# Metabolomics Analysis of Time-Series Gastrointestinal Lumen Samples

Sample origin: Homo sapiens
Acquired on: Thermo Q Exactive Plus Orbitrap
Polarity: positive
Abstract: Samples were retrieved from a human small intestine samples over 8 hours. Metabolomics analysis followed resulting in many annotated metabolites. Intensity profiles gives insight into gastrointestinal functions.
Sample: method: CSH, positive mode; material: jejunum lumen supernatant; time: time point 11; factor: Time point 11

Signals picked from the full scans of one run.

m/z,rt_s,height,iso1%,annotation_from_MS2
1127.0669,720,9.3e5,69,
435.3234,721,1.1e6,-,
141.0010,722,6.3e6,-,
369.3529,722,1.2e6,28,
149.0239,724,4.8e6,-,C8H5O3+
158.0277,727,2.0e7,-,
214.0858,728,2.5e6,-,
158.0277,731,1.9e7,-,
141.0010,731,6.4e6,7,
214.1010,731,1.3e6,-,
214.0810,732,1.6e6,-,
296.2597,732,1.3e6,-,C18H34NO2+
131.1629,737,1.8e6,-,
214.1463,737,8.6e5,-,
369.3529,738,1.2e6,-,
214.0342,738,9.4e5,-,
214.1023,739,1.3e6,11,
391.2858,740,2.7e7,27,
478.3910,740,2.2e7,33,C29H52NO4+
492.4067,740,1.6e7,32,
149.0239,740,5.5e6,-,C8H5O3+
464.3753,740,2.3e6,33,
282.2803,740,1.8e6,-,FA 18:1 amide; C18H35NO [M+H]+
280.2647,740,1.3e6,-,
338.3430,740,9.4e5,24,
125.1078,740,9.2e5,-,
397.3807,740,8.8e5,26,
159.0117,743,2.7e6,-,
659.6366,743,1.7e6,36,
1073.0401,743,1.0e6,65,
369.3531,743,2.4e7,30,C27H45+
1045.0100,743,8.3e6,75,
1049.9654,743,3.2e6,93,
1115.0891,743,3.0e6,86,
1129.1044,743,2.2e6,77,
1027.9833,743,2.0e6,77,
158.0277,744,2.0e7,-,
125.1079,745,1.0e6,-,C7H13N2+
149.0239,746,5.1e6,-,C8H5O3+
857.7421,748,2.1e6,70,
